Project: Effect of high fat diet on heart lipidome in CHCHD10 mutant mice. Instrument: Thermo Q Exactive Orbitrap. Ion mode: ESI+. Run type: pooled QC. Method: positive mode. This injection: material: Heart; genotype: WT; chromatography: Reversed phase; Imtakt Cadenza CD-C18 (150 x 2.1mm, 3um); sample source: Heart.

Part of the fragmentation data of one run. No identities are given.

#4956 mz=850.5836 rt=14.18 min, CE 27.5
	184.0732: 100
	86.0964: 23
	355.0695: 19
	359.0288: 10
	299.0612: 9
	502.3322: 9
	91.0577: 9
	550.3288: 8
	285.0094: 7
	503.3319: 6
	551.3273: 6
	167.0552: 5
	104.1068: 4
	124.9998: 4
	356.0702: 4
	367.1939: 3
	163.0149: 3
	223.0640: 3
	373.0777: 3
	73.0468: 3
	95.0856: 2
	81.0698: 2
	83.0855: 1
	648.5113: 1
	109.1013: 1
	360.0294: 1
	368.1956: 1
	371.1027: 1

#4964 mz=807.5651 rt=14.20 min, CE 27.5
	184.0731: 100
	185.0769: 16
	623.5011: 6
	186.0776: 6
	86.0964: 5
	95.0854: 3
	91.0542: 2
	71.0855: 2
	57.0702: 2

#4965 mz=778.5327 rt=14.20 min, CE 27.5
	184.0731: 100
	86.0963: 5

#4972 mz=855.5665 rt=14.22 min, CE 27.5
	184.0731: 100
	146.9816: 32
	86.0964: 21
	672.4937: 21
	671.4897: 16
	185.0769: 9
	670.4897: 6
	148.9859: 5
	87.0998: 4
	147.9850: 3
	649.5098: 2
	207.9976: 2
	650.5154: 2
	124.9997: 2
	164.9919: 1
	81.0700: 1

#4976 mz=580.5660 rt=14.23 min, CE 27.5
	91.8120: 100
	133.0848: 62
	107.6026: 55
	84.6905: 53
	55.9135: 51
	92.1096: 51
	54.5913: 50
	64.6172: 50
	50.1542: 46
	55.5518: 41

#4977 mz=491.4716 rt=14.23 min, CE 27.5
	363.1719: 100
	180.7948: 80
	260.0061: 73
	169.7979: 72
	333.1526: 70
	193.9756: 61
	188.9169: 60
	101.8486: 54

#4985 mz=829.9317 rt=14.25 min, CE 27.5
	184.0731: 100
	86.0963: 4
	124.9996: 2

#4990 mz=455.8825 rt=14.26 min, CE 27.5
	367.1942: 100
	221.0907: 24
	130.9857: 20
	76.0478: 18

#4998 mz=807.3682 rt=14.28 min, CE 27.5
	184.0731: 100
	185.0767: 11
	86.0963: 4
	186.0776: 2
	124.9994: 2

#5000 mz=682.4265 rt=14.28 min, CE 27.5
	471.0858: 100
	416.9057: 97
	475.5385: 95
	66.9606: 86

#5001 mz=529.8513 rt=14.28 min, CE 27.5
	153.6977: 100
	412.4905: 99
	524.6833: 94
	151.6272: 90
	51.7205: 69
	50.3175: 69

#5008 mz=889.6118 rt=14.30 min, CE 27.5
	184.0731: 100
	185.0764: 8
	86.0962: 6
	860.0688: 1

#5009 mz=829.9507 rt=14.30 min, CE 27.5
	184.0731: 100
	86.0964: 4
	124.9997: 2
	60.0811: 1

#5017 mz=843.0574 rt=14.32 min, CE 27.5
	184.0731: 100
	86.0964: 18
	185.0770: 16
	146.9818: 12
	670.4846: 7
	550.3320: 5
	669.4807: 5
	671.4866: 3
	502.3229: 2
	186.0778: 2
	185.8385: 1
	587.7273: 1
	781.4730: 1
	71.0732: 1
	124.9994: 1
	87.1001: 1

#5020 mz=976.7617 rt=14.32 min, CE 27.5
	309.2781: 100
	307.2630: 52
	184.0743: 7
	81.0697: 5
	133.8650: 4
	98.9660: 3
	548.4758: 3
	204.1627: 3
	93.0702: 3
	168.0578: 3
	83.0855: 3

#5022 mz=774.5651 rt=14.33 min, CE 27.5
	184.0732: 100
	339.2907: 5
	340.2930: 3
	338.2770: 3
	86.0965: 3
	337.2722: 1
	104.1070: 1
	95.0854: 1
	124.9998: 1

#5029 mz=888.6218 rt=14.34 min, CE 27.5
	184.0731: 100
	86.0964: 5

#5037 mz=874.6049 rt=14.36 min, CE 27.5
	184.0731: 100
	86.0963: 3
	104.1066: 3
	95.0856: 1
	464.3087: 1
	779.7338: 1

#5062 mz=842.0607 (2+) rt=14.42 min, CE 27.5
	184.0731: 100
	669.4838: 14
	86.0964: 11
	146.9815: 9
	670.4929: 6
	91.8105: 5
	185.0762: 5
	793.4738: 3
	647.4974: 2
	794.4819: 2
	392.0965: 2
	313.2733: 2
	124.9989: 2
	160.7428: 1
	269.2277: 1
	619.8170: 1
	97.9261: 1
	149.1454: 1
	124.8222: 1
	183.6684: 1
	81.6911: 1
	136.1691: 1
	75.2807: 1
	69.1312: 1
	76.2022: 1

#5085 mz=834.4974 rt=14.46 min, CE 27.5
	184.0731: 100
	185.0767: 32
	186.0775: 27
	649.5185: 8
	693.4839: 6
	164.0081: 6
	86.0964: 6
	187.0811: 5
	120.9661: 4
	95.0854: 2
	81.0699: 2
	67.0544: 2
	93.0698: 2
	119.0853: 2
	125.0000: 2
	79.0541: 2
	69.0700: 2
	87.0996: 1
	121.1011: 1
	135.1166: 1
	91.0541: 1
	107.0851: 1
	83.0855: 1
	105.0697: 1
	109.1010: 1
	117.0698: 1
	60.0810: 1
	131.0855: 1

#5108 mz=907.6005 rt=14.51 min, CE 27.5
	283.0183: 100
	647.4998: 10
	184.0730: 9
	339.2893: 6
	625.5179: 5
	265.0080: 4
	95.0854: 3
	203.0523: 2
	81.0698: 2
	284.0221: 2
	67.0544: 1
	91.0542: 1
	119.0851: 1
	69.0699: 1
	441.2364: 1
	83.0856: 1
	133.1010: 1
	665.5201: 1
	121.1007: 1
	93.0699: 1
	109.1010: 1

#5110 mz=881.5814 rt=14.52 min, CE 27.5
	184.0731: 100
	283.0184: 96
	185.0767: 11
	621.4833: 10
	313.2734: 8
	86.0964: 4
	599.4958: 3
	265.0077: 3
	95.0855: 2
	57.0703: 2
	124.9997: 2
	81.0700: 2
	203.1793: 2
	71.0856: 2
	284.0205: 1
	203.0524: 1
	85.1010: 1

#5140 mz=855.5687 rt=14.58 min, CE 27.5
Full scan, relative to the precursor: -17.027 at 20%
	184.0731: 100
	185.0770: 5
	86.0962: 5
	146.9817: 4
	672.4901: 4
	671.4913: 1

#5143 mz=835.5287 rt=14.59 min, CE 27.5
	184.0731: 100
	185.0769: 13
	650.5226: 8
	164.0085: 7
	694.4875: 6
	186.0778: 6
	120.9658: 4
	86.0962: 3
	81.0699: 3
	95.0855: 3
	67.0543: 3
	83.0855: 3
	121.1010: 3
	79.0543: 2
	575.5002: 2
	649.5186: 1
	135.1166: 1
	69.0700: 1
	105.0699: 1
	91.0541: 1
	97.1014: 1
	117.0698: 1
	131.0851: 1
	187.0802: 1
	93.0698: 1
	133.1009: 1

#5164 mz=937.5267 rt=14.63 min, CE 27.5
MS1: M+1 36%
	669.4833: 100
	146.9816: 41
	86.0964: 28
	793.4769: 22
	184.0734: 12
	852.5508: 12
	653.7158: 6
	648.5171: 6
	344.4088: 5
	213.2661: 5
	272.9774: 5
	218.2317: 5
	129.9461: 5
	121.0912: 5
	70.9708: 4

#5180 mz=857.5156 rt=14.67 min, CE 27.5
	184.0732: 100
	283.0184: 14
	185.0767: 9
	86.0964: 4
	124.9997: 2
	575.5028: 2
	207.9983: 2
	60.0811: 1

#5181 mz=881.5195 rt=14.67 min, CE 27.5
	184.0731: 100
	185.0767: 10
	283.0183: 5
	86.0963: 5
	124.9999: 1
	60.0812: 1
	104.1066: 1

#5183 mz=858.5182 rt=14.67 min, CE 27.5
	184.0731: 100
	185.0766: 20
	283.0184: 17
	207.9978: 6
	186.0777: 6
	86.0963: 6
	284.0233: 3
	576.5028: 3
	60.0811: 2
	124.9997: 2
	95.0853: 1
	81.0699: 1

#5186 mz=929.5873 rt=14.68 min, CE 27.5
	286.9897: 100
	652.5396: 16
	305.0000: 6
	95.0856: 5
	81.0698: 4
	651.5269: 4
	83.0854: 3
	286.9621: 3
	268.9793: 2
	121.1009: 2
	93.0697: 2
	107.0854: 2
	339.2893: 2
	133.1012: 2
	677.3768: 2
	109.1006: 2
	698.9346: 2
	131.0855: 1
	485.1999: 1
	169.9668: 1
	135.1162: 1
	739.2858: 1
	281.7475: 1
	518.9792: 1
	712.3961: 1
	149.1315: 1
	600.0758: 1
	328.0175: 1

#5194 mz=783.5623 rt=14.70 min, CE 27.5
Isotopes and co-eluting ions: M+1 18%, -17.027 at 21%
	184.0731: 100
	185.0767: 25
	186.0777: 16
	643.4669: 7
	313.2735: 6
	86.0964: 4
	164.0078: 4
	599.4972: 4
	120.9659: 3
	95.0852: 2
	621.4866: 1
	119.0853: 1
	81.0698: 1
	536.3102: 1

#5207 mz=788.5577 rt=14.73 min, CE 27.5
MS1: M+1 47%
	184.0732: 100
	86.0964: 4
	124.9996: 2
	185.0768: 1

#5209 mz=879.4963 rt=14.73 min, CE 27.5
	286.9899: 100
	184.0732: 99
	146.9816: 40
	696.5027: 26
	86.0963: 23
	602.5214: 13
	879.4920: 9
	305.0005: 9
	695.4964: 9
	601.5169: 6
	95.0854: 4
	81.0699: 3
	461.2025: 3
	109.1011: 3
	67.0543: 2
	97.1011: 2
	121.1010: 2
	582.0147: 2
	91.0540: 2
	328.0138: 2
	482.2023: 2
	189.9029: 2
	104.1059: 1

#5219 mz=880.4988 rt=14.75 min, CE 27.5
	184.0732: 100
	86.0964: 5
	286.9901: 4
	125.0000: 2
	60.0812: 1
	146.9816: 1

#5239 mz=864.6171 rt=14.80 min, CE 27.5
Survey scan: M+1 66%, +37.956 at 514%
	184.0732: 100
	86.0962: 4
	146.9815: 3

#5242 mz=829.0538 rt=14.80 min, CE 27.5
	146.9816: 100
	645.4842: 73
	86.0963: 48
	646.4871: 39
	337.2729: 6
	623.5046: 6
	769.4719: 5
	489.2368: 5
	184.0730: 4
	95.0857: 4
	81.0698: 4
	67.0545: 3
	164.9917: 3
	624.5034: 3
	770.4825: 3
	93.0697: 3
	203.1790: 2
	71.0730: 2
	465.2364: 2
	133.1012: 2
	147.9850: 2
	109.1009: 2
	105.0698: 2
	121.1011: 2
	91.0542: 2
	119.0855: 2
	490.2464: 2
	87.0995: 1

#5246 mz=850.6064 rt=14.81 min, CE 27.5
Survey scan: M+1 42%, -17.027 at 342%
	184.0732: 100
	86.0964: 4
	95.0853: 1

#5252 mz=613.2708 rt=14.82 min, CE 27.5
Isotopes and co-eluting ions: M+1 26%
	577.5217: 100
	375.3633: 98
	496.3916: 95
	85.1010: 92
	313.2720: 91
	81.0703: 91
	316.2922: 86
	83.0854: 85
	346.0102: 83
	71.0854: 82
	214.7549: 82
	123.0388: 79
	63.9709: 67

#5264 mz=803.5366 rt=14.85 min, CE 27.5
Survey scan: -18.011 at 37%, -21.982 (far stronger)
	184.0731: 100
	146.9815: 20
	86.0963: 13
	620.4738: 7
	645.4828: 6
	595.4667: 5
	185.0774: 2
	98.0600: 2
	662.5120: 1
	350.0282: 1
	601.8441: 1
	547.2985: 1
	319.9021: 1
	542.6534: 1
	122.9137: 1

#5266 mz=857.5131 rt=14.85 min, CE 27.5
	184.0731: 100
	185.0768: 9
	283.0184: 5
	86.0964: 5
	124.9998: 1
	60.0811: 1

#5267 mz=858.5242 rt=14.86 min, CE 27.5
	184.0732: 100
	185.0767: 16
	283.0183: 5
	86.0964: 5
	186.0776: 4
	124.9997: 1
	60.0811: 1

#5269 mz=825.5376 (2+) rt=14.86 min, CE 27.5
	184.0732: 100
	502.3302: 50
	526.3295: 49
	86.0966: 28
	527.3337: 6
	91.8089: 6
	104.1067: 5
	503.3357: 5
	905.9222: 5
	374.1697: 4
	337.2736: 4
	185.0759: 4
	1019.5739: 3
	96.8615: 3
	292.7610: 3
	1270.8135: 3
	1123.9711: 3
	62.5669: 3
	579.2651: 3
	266.2401: 3
	267.2356: 3
	171.5044: 3
	181.0252: 3
	77.2235: 3
	110.0339: 3
	69.9803: 3
	119.0858: 3
	151.2839: 3

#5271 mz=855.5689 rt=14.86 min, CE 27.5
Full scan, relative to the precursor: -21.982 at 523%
	184.0732: 100
	86.0964: 5
	124.9995: 2
	146.9815: 2
	60.0810: 1
	672.5009: 1

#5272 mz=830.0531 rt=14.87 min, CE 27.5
	184.0731: 100
	146.9816: 10
	646.4873: 9
	86.0963: 8
	647.4917: 3
	124.9996: 2
	645.4847: 1

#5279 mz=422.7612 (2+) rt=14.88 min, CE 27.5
	343.1935: 100
	502.3279: 62
	86.0963: 22
	344.1965: 15
	282.6414: 14
	337.2042: 14
	361.2046: 14
	503.3296: 12
	91.8120: 11
	526.3286: 10
	443.2508: 5
	384.2688: 4
	533.6207: 3
	294.7451: 3
	127.0621: 3
	124.9993: 3
	91.8072: 3
	181.0253: 3
	173.1433: 3
	307.1027: 3
	128.4972: 3
	119.5110: 2
	55.8137: 2
	57.0248: 2
	59.6127: 2
	59.1371: 2

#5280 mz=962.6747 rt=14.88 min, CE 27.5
	184.0731: 100
	102.1275: 16
	185.0775: 12
	86.0963: 4
	756.7444: 2
	146.9811: 2
	504.0472: 2
	58.9120: 2
	132.9365: 1
	141.8915: 1

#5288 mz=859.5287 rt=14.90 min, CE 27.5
	184.0732: 100
	185.0767: 28
	186.0776: 16
	86.0964: 7
	283.0181: 5
	207.9979: 3
	313.2740: 3
	125.0001: 2
	146.9818: 1

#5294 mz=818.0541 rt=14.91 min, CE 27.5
	184.0732: 100
	86.0964: 6
	146.9816: 2
	645.4833: 2
	124.9997: 1

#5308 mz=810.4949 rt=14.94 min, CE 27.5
	184.0732: 100
	185.0768: 35
	186.0776: 31
	339.2890: 9
	669.4847: 7
	86.0964: 5
	164.0080: 5
	187.0811: 5
	625.5187: 5
	120.9661: 4
	95.0854: 3
	81.0700: 2
	124.9996: 2
	87.0997: 2
	67.0544: 2
	69.0701: 2
	91.0542: 2
	83.0854: 2
	203.1790: 1
	119.0853: 1
	109.1010: 1
	60.0810: 1
	121.1013: 1
	93.0698: 1
	647.5047: 1
	133.1008: 1
	105.0699: 1
	97.1012: 1

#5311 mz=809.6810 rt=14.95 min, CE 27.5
	184.0732: 100
	185.0767: 32
	186.0775: 23
	86.0963: 6
	187.0809: 3
	124.9995: 1
	60.0811: 1
	104.1068: 1
	87.0998: 1

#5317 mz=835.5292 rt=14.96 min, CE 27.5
	184.0732: 100
	185.0767: 27
	186.0776: 15
	86.0964: 5
	575.5021: 4
	124.9998: 2
	95.0854: 2
	81.0698: 1
	187.0811: 1
	60.0810: 1

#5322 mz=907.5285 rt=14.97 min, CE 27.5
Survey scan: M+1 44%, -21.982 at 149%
	283.0187: 100
	184.0733: 96
	526.3299: 13
	647.4984: 10
	502.3279: 9
	339.2882: 8
	86.0963: 7
	625.5154: 4
	286.9896: 3
	265.0086: 3
	299.0594: 3
	203.0529: 2
	499.2251: 2
	95.0853: 2
	746.3402: 2
	627.2712: 2
	81.0699: 2
	239.0933: 2
	121.1016: 2
	51.0236: 2
	236.8941: 2
	114.0740: 2
	136.0379: 2
